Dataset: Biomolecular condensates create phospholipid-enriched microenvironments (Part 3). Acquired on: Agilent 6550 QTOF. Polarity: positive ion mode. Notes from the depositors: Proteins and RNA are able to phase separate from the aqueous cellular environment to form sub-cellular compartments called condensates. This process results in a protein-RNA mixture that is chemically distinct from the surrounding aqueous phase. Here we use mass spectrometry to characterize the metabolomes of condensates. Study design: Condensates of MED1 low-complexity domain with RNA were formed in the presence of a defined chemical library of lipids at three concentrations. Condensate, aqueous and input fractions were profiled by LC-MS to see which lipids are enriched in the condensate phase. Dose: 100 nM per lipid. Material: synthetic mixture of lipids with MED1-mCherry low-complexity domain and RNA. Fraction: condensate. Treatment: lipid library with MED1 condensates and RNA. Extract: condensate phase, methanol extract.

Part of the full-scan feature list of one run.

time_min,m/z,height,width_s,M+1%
0.16,85.064,2.3e3,27,-
0.16,424.381,1.4e3,9,-
0.21,512.429,1.9e3,25,-
0.21,196.138,1.9e3,10,-
0.21,526.443,1.5e3,6,-
0.21,552.498,1.4e3,25,-
0.21,342.229,1.3e3,15,-
0.23,427.394,1.3e3,6,-
0.24,343.258,2.0e3,9,-
0.24,510.451,1.8e3,26,-
0.24,400.372,1.5e3,7,-
0.24,170.088,1.4e3,8,-
0.24,232.191,1.1e3,9,-
0.26,498.415,1.6e3,21,-
0.26,540.495,1.3e3,19,-
0.26,305.248,1.1e3,10,-
0.26,289.221,1.0e3,7,-
0.28,218.176,1.3e3,8,-
0.28,509.461,1.3e3,13,-
0.28,374.255,1.2e3,8,-
0.28,354.266,8.8e2,8,-
0.29,124.078,2.9e3,23,-
0.29,188.165,1.5e3,22,-
0.29,102.128,1.2e3,9,-
0.31,343.338,1.6e3,18,-
0.31,312.219,1.0e3,15,-
0.33,385.309,2.0e3,5,-
0.33,159.157,1.4e3,13,-
0.34,274.165,1.6e3,18,-
0.34,400.377,1.5e3,20,-
0.34,540.461,1.3e3,25,-
0.34,495.448,1.3e3,14,-
0.34,163.148,1.2e3,7,-
0.34,235.206,8.6e2,10,-
0.36,357.279,1.9e3,9,-
0.36,232.191,1.4e3,13,-
0.36,124.102,1.4e3,7,-
0.36,526.445,1.4e3,13,-
0.36,416.299,1.3e3,8,-
0.36,554.479,1.3e3,7,-
